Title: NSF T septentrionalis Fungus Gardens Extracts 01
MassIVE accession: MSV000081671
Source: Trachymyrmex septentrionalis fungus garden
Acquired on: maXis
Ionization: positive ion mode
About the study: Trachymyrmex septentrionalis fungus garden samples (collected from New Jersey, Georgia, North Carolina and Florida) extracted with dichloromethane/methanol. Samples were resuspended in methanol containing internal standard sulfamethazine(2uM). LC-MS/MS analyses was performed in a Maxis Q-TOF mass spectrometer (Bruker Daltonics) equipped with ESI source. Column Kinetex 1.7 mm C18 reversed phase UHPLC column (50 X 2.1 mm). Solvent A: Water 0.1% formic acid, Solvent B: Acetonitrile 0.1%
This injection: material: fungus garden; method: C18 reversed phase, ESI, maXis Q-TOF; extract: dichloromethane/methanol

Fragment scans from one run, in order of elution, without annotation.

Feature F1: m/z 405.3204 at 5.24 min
173.1304 36
176.1495 34
181.0950 36
181.1559 36
183.1414 32
183.1715 45
184.1192 33
191.0313 35
191.1406 57
191.1774 29
197.0817 29
205.1928 55
209.0881 42
209.1473 34
221.1560 52
231.1342 31
231.2084 36
237.1899 36
241.1914 49
247.2426 29
261.1642 44
263.1029 30
269.1188 32
281.1886 33
287.2372 39
292.2064 61
308.0733 33
310.1121 29
329.2286 47
333.2748 100
339.1198 33
351.2907 32
368.2918 31
371.1884 31
395.0494 31
403.2743 32

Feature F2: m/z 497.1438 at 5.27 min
187.1467 52
189.0690 32
199.1091 60
199.1498 42
201.1626 30
205.1568 62
217.1206 35
219.1404 100
229.1674 37
234.2332 35
237.1667 43
245.0854 32
247.1198 50
255.1383 31
265.1425 52
269.1846 40
285.1811 31
288.1311 31
311.0746 33
322.1082 36
325.0129 41
335.2597 30
336.2199 32
339.1919 32
344.2965 31
382.2740 37
392.0286 36
419.0730 32
435.2848 49
445.2857 43
469.9131 30
479.4128 32
494.3159 91
494.3695 45
495.3303 60
497.1380 34

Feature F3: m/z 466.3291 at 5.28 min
169.1238 3
174.1406 3
186.0918 3
189.1646 3
190.0557 3
193.1110 4
209.0606 3
213.0858 2
221.0196 3
222.1183 3
225.1611 3
238.0479 3
241.1665 3
269.1527 4
281.1855 4
287.2079 3
311.2253 2
317.2259 3
340.2729 2
347.2441 3
356.1233 4
364.0663 3
365.2059 3
380.1780 3
385.0244 3
385.2236 3
411.1862 3
411.3221 3
419.2620 3
421.1634 2
448.3353 3
449.2483 2
449.3011 6
463.2885 2
464.3158 27
466.3309 100

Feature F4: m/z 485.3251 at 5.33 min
184.0700 37
187.1457 48
197.1401 52
201.1276 55
202.1667 37
205.1613 70
207.1354 60
215.0485 39
223.1492 40
225.0213 40
227.1419 60
233.1527 57
243.1784 51
245.1943 37
254.0626 49
269.2215 57
278.1774 45
278.1952 37
291.2106 47
292.2127 37
301.2296 44
307.2029 40
324.1800 44
341.0875 39
353.2423 46
353.6925 37
363.2292 45
387.1145 45
401.3390 37
403.3002 48
421.3105 100
423.3388 48
441.3370 59
449.3000 68
469.3381 43
483.3032 73

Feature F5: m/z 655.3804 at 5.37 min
178.1054 9
184.0692 8
215.1317 9
241.2179 9
256.1241 9
259.1381 10
285.0434 8
289.1795 8
311.1296 8
318.2021 8
335.2751 12
344.6560 11
349.0300 7
376.2159 8
387.2144 9
408.1923 8
413.1600 13
436.7707 8
453.1628 7
455.2345 9
471.1077 9
471.2617 7
471.3735 7
474.1650 7
493.3104 10
533.2505 9
535.2372 8
551.0854 7
558.6448 9
560.3666 9
581.3563 8
607.3846 9
652.3531 9
653.3337 9
653.3733 8
655.3879 100

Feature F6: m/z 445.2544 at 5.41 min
175.1159 14
177.1677 14
179.0997 14
184.0801 28
188.1423 100
189.1450 28
191.0966 20
201.1639 30
202.1251 14
211.1483 20
216.1794 16
235.1575 14
245.2274 23
246.2292 14
247.2076 14
255.1698 16
270.1583 19
271.1679 19
278.0512 17
284.1434 14
287.1981 16
289.1391 16
290.1617 18
291.1443 20
303.1971 18
311.2132 15
311.2410 18
323.2361 14
335.1851 14
355.2841 20
363.6537 15
367.2315 15
383.2161 21
413.2088 16
425.2637 17
442.3536 15

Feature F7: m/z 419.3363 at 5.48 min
175.1475 10
183.1759 12
184.0710 16
187.1470 9
189.1703 11
191.1433 14
191.1786 22
195.1736 9
201.1649 16
205.1571 21
205.1950 19
207.1747 18
211.1701 13
213.1562 16
217.1935 11
221.1880 13
231.1612 9
235.1688 14
249.1833 11
250.1858 10
256.1413 13
263.2037 21
274.2268 9
288.0895 10
299.1985 23
300.1945 10
301.2939 23
311.2748 13
319.2973 14
329.2834 25
337.3075 15
347.2972 100
348.2958 50
365.3048 23
366.3152 19
401.1633 11

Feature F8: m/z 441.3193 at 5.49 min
173.0895 7
201.1208 6
203.1826 7
211.1464 14
213.0427 7
215.1022 8
219.1639 6
224.1607 6
229.1981 8
233.1459 6
237.1677 6
251.1726 8
257.2273 9
262.1823 9
269.2298 8
273.1779 7
296.2141 10
299.1593 7
299.2006 10
302.1357 8
330.1822 8
339.2266 10
351.2469 9
355.1708 9
365.2457 8
384.0555 6
388.7353 10
407.2514 9
408.3312 8
409.2270 11
422.3062 13
425.3102 7
438.3342 10
439.1771 7
439.2998 9
441.3181 100

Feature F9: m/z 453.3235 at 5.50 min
173.1289 3
182.1001 4
184.0675 7
187.1534 8
189.1712 3
199.0096 3
201.1234 5
201.1641 4
203.1063 3
203.1758 3
205.1574 6
206.1978 3
207.1124 4
208.1782 3
213.0513 3
234.0776 4
243.1716 5
247.1696 3
251.1605 5
253.1566 3
268.2179 4
281.1508 4
286.0732 3
301.1377 4
325.1791 3
337.1805 3
371.1432 4
372.1273 3
391.1809 3
393.1592 3
396.2214 5
402.0594 4
414.1265 4
435.3376 3
450.3479 3
453.3186 100

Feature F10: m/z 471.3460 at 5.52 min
171.0849 21
173.1253 20
181.1021 31
184.0751 20
199.1121 21
199.1459 33
201.1610 22
205.1590 51
216.1433 19
217.0277 20
227.1426 23
229.1606 22
233.1527 57
235.1420 25
247.1705 34
251.1259 18
257.1998 22
261.1810 19
270.1726 22
277.1276 18
279.2182 23
283.1212 19
283.2023 27
287.2378 21
299.1310 21
301.2157 32
307.2056 23
309.1462 22
331.1531 29
341.2419 20
425.2992 20
453.3325 42
454.3467 19
455.3089 32
469.2728 28
471.3499 100

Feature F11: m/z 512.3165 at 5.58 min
184.0732 2
185.1322 2
206.1245 2
208.0764 1
218.1035 2
221.0062 2
227.0871 2
251.1627 2
265.0935 2
275.1555 2
324.1607 2
324.2749 2
333.1205 2
337.1262 2
341.1770 2
342.2286 2
349.1715 2
360.9067 2
368.2308 2
369.2378 2
379.1967 2
384.1401 2
395.0853 2
426.2666 2
432.2850 2
433.3117 2
447.1245 2
454.9416 2
467.3487 2
474.3226 2
495.3083 2
497.3177 2
509.3060 2
509.3903 6
510.3785 4
512.3153 100

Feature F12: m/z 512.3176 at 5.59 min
184.0741 2
199.1591 1
202.1700 1
203.1838 1
209.1324 2
214.0903 1
225.1162 3
229.0896 1
251.1825 2
277.0788 1
299.1140 2
307.6899 1
312.1321 1
320.1777 2
343.2164 1
355.2591 1
361.1416 1
379.2634 2
386.0756 2
410.3445 2
413.2436 1
413.3031 2
423.2439 1
429.3088 1
433.3041 2
453.3127 1
453.9336 1
457.2936 2
461.2219 1
463.2594 1
467.3418 2
509.3275 3
509.3753 2
510.3134 3
510.3544 5
512.3150 100

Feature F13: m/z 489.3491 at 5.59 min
171.1145 30
183.0771 20
183.1163 21
185.1322 26
187.1287 26
187.1502 28
189.0831 23
189.1613 100
201.1279 25
201.1642 39
203.1440 35
207.1726 21
215.1777 50
217.1970 28
231.1381 30
239.1423 19
243.1681 39
247.0946 27
253.1615 20
253.1968 24
261.1855 27
271.2459 22
273.2173 21
285.2227 23
313.1460 32
331.1447 22
343.2262 20
370.2032 25
407.2897 29
407.3340 42
423.3177 24
425.3442 24
426.3413 23
443.3609 22
453.2979 22
453.3360 27

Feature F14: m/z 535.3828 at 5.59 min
177.1013 22
184.0721 100
187.1503 13
193.1658 14
194.0698 17
211.1391 15
217.2005 13
222.0426 15
247.1733 14
249.1638 18
259.2085 14
288.1694 16
303.1223 14
303.2079 19
330.9240 18
335.1060 14
339.0318 15
344.2068 16
349.3022 14
355.1905 15
365.2195 23
368.2712 14
400.1866 14
405.1330 14
431.2348 16
442.1993 17
452.2198 18
471.2787 18
483.3086 14
494.2911 25
515.3214 19
516.2936 18
532.2828 14
532.3278 16
533.3099 20
533.3459 22

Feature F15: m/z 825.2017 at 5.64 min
184.0753 31
211.1614 8
273.0767 15
277.1285 9
282.1768 9
285.1235 8
287.0532 100
288.0590 42
289.0567 13
303.2035 9
338.1880 14
339.1628 8
349.1154 8
377.1656 8
431.1338 8
444.1554 7
486.2861 8
530.3538 10
537.3482 9
539.1543 78
540.1620 11
543.2628 8
557.3122 12
566.2794 9
621.3325 8
635.8347 8
711.3022 8
744.0593 9
759.8394 9
761.4238 8
762.4340 9
777.0608 10
821.1459 10
822.0065 47
823.0205 13
823.4763 12

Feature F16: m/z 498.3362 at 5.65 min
173.0961 3
177.1282 1
184.0700 1
185.1383 2
186.1329 2
187.1422 1
191.1745 1
194.1990 1
213.0474 2
216.1457 1
217.1206 2
221.1170 1
225.1250 1
227.1046 2
233.1357 1
240.1883 1
246.1737 2
269.1880 3
271.1360 1
319.1925 1
320.1589 1
337.1869 1
351.0959 1
381.1331 1
381.3144 3
387.1021 1
399.3312 5
400.3279 4
438.2776 1
464.3062 2
483.3492 1
495.2495 1
495.3115 2
496.2923 1
496.3415 2
498.3355 100

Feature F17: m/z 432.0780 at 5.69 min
185.1332 15
189.1632 27
199.1456 17
203.1434 27
223.1179 18
228.1548 17
233.1594 21
241.1577 29
243.0858 17
253.1996 17
257.0824 17
257.1914 19
271.1685 16
273.1859 16
277.1404 18
279.1289 23
289.1712 20
294.9836 16
303.1938 26
309.1921 17
324.9953 52
343.0120 29
343.1721 21
344.0133 21
351.3070 17
361.0291 72
362.0344 25
365.1606 18
368.2073 19
378.2875 16
379.0345 100
380.0333 20
399.2117 20
413.3069 18
415.2435 17
429.2525 19

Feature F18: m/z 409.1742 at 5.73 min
182.1917 11
184.0678 7
185.0942 14
187.1506 12
205.0567 13
227.1486 10
229.1437 11
233.1092 10
241.0724 10
243.1867 7
243.2120 7
249.0054 8
251.1802 19
255.1129 17
255.1340 9
260.0679 15
266.0833 15
272.1478 9
274.0294 11
286.1931 12
295.2043 7
301.1125 9
313.9582 14
315.1906 9
353.2131 9
360.2668 8
362.0878 12
373.2649 7
377.1614 10
381.1947 8
388.9989 9
392.3467 9
395.1073 9
407.2341 8
407.2789 10
409.1785 100

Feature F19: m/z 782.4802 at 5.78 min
184.0733 100
185.0777 7
193.1236 7
259.1660 5
287.1601 5
296.1508 5
302.1470 5
309.2245 6
311.1905 5
327.2253 5
335.2156 6
355.1836 5
391.0274 6
392.3357 6
403.2051 12
427.2393 7
429.2708 7
439.1751 5
459.1778 6
459.2245 5
469.3000 6
507.6050 6
510.2273 8
531.0157 6
557.3801 5
594.3299 6
661.2991 8
707.9241 5
709.4360 5
721.3398 8
750.4556 56
751.4863 7
752.4612 10
754.4720 5
780.3480 8
780.5031 9

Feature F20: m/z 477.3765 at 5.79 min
181.0996 22
183.1770 27
184.0710 33
197.1531 22
197.1929 29
209.1311 32
225.1854 21
227.1800 21
228.1465 19
229.1210 23
231.1392 20
235.1664 19
237.1808 38
243.1374 24
247.2427 19
249.1649 29
275.1944 22
281.1529 23
282.1305 18
285.1826 24
307.2197 18
311.2089 25
327.2323 19
337.2518 18
359.3249 43
377.3384 100
378.3471 23
382.2888 21
405.3446 32
406.3318 25
407.3269 25
423.3626 29
448.3158 64
456.3626 19
457.2532 23
457.2847 19

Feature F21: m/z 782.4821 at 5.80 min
169.1644 4
184.0721 94
186.0794 5
219.2182 5
243.1377 4
247.1401 4
249.1786 6
257.2236 4
259.0611 4
259.0892 5
273.1686 4
323.2191 5
352.1939 5
363.1755 4
365.1796 4
393.2606 5
403.2333 4
415.2062 5
433.1568 6
433.6883 4
437.1929 100
437.2639 5
438.1991 26
520.5656 5
523.7549 4
544.2271 4
580.3211 5
591.0810 4
604.3838 4
683.4066 4
731.3589 5
750.4549 18
751.3959 4
751.4477 10
765.4560 5
778.4244 4

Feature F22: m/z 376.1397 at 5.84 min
184.0902 13
187.1471 11
195.0870 11
209.1163 16
215.0862 14
219.0626 21
221.0719 10
232.1299 10
233.0767 38
233.1128 19
235.0403 16
239.0948 13
246.1162 25
251.1799 10
258.0523 13
261.0805 19
262.0673 13
263.0518 10
263.1319 14
267.0904 10
274.1182 21
281.0844 18
302.0992 13
305.1077 13
311.0736 15
316.1110 21
326.1015 34
327.0799 22
328.0914 11
329.2419 10
334.1281 29
342.1338 11
344.1105 100
345.1182 10
356.2678 10
374.2783 10

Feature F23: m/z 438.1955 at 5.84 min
167.1032 17
184.0715 19
185.1310 14
198.1460 15
203.1348 23
213.1614 20
217.1572 15
224.0860 15
225.1694 16
229.1524 15
229.1917 15
233.1887 14
236.1003 16
243.0931 17
243.2249 19
268.2137 23
276.0750 19
286.0977 19
289.1889 14
292.2215 14
294.1752 14
306.9536 19
309.1664 15
310.0499 15
323.1052 15
335.0649 14
338.1433 19
347.2173 15
348.1029 14
349.1521 21
353.2076 19
379.2108 15
423.3216 18
436.2852 15
436.3299 26
438.1985 100

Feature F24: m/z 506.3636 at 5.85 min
175.1487 3
176.9294 2
200.1426 2
201.1647 5
202.1106 2
204.1460 3
209.1315 2
225.1608 3
234.1592 2
236.1203 2
241.1571 2
245.1560 2
247.1442 2
251.1743 2
253.1629 2
271.1765 2
279.2218 2
284.1735 2
301.1252 2
307.1672 4
325.1787 2
327.2646 3
347.1562 2
366.2094 3
392.3019 2
405.2641 2
409.3484 2
433.9497 2
439.3314 3
441.3271 4
442.3574 2
468.7527 2
485.3398 2
503.2883 2
504.3088 3
506.3631 100

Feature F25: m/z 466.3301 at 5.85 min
171.1136 6
178.1337 6
184.0779 6
187.0694 6
194.1486 5
199.1124 6
223.0917 5
227.1779 6
228.1368 6
253.1590 8
256.1161 6
261.1811 4
266.2108 5
277.2169 5
279.0878 6
284.2910 6
285.0991 5
310.0834 6
311.1366 6
311.1850 5
311.7016 7
335.1633 5
344.8995 7
351.1793 5
355.3001 4
363.2748 7
371.2488 6
374.2077 5
394.2698 5
399.0034 4
405.2818 5
414.2769 5
418.0205 6
434.3388 5
464.3056 7
466.3301 100

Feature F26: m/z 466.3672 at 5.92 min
181.1274 2
184.0736 2
196.1115 2
210.1378 2
211.1293 2
229.1389 3
243.1062 1
243.1527 1
244.1785 2
247.1406 2
250.1500 2
255.1733 1
268.9917 1
271.8564 2
279.2474 2
280.2126 2
282.1075 2
291.2103 1
294.1889 2
300.2014 1
307.2025 1
311.2049 3
335.1496 2
352.2175 1
358.2425 1
364.2650 2
396.2594 1
404.2025 2
420.2706 1
434.3398 11
435.3487 2
439.2539 2
450.3336 3
451.3074 2
464.2979 2
466.3669 100

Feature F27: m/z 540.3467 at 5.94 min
177.0928 1
183.1232 1
184.0790 2
189.0915 1
189.1670 2
225.1278 1
229.0855 1
245.1803 1
269.1833 1
269.2331 2
273.0823 1
283.1348 1
294.1011 1
299.1954 2
315.1583 2
319.2104 1
321.2463 1
326.2317 1
345.1335 3
373.1670 1
375.1486 1
383.2530 1
383.3049 1
392.2909 4
418.2213 1
423.2040 1
429.3109 1
438.1540 1
448.1609 1
454.1161 1
459.3528 1
478.3416 1
483.2440 1
519.3085 1
525.3199 1
540.3455 100

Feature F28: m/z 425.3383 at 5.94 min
175.1242 47
177.1320 53
182.1021 57
184.0807 58
184.1150 53
187.1430 76
209.1246 91
211.1096 50
211.1504 46
213.1207 59
215.1356 100
221.1262 52
227.1363 64
233.1592 59
236.1252 52
244.2132 64
249.1559 52
255.1680 76
265.0651 49
269.1950 49
271.2090 61
273.2536 48
289.1681 48
293.1569 50
297.2172 50
313.2133 51
315.2246 88
337.1461 78
340.2746 50
341.1694 49
374.2221 52
379.3405 53
383.1793 48
386.3251 50
399.2757 51
408.2822 85

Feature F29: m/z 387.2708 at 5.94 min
173.1298 2
177.1601 5
184.0708 4
185.0756 5
185.1158 4
190.9271 4
191.0290 5
201.0310 5
212.1144 5
217.1951 2
232.0572 4
234.1139 4
240.1090 5
241.0698 3
243.0867 2
245.1397 5
247.1211 5
247.9952 2
265.1510 4
272.0977 2
275.2397 4
285.2183 3
291.2097 5
292.3014 3
309.1504 3
329.1859 5
339.2371 5
340.6773 4
354.1950 3
357.1147 5
371.4152 3
379.2022 5
385.1997 3
385.3159 3
387.2722 100

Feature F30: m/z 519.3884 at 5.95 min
183.1162 16
184.0715 58
187.1480 41
189.1247 32
189.1672 20
193.0981 18
197.1865 22
199.1497 36
203.1444 29
205.1130 17
212.1462 25
214.1321 16
217.1568 29
219.1444 16
223.2090 21
225.1645 22
231.1713 19
233.1912 21
233.2233 21
235.1976 20
237.1837 24
248.2148 16
303.2932 24
351.3091 16
352.3060 20
357.2144 17
369.3141 57
370.3123 24
387.3260 100
388.3315 19
395.4762 41
399.2341 16
405.3307 22
490.1961 18
517.2874 17
517.3359 33
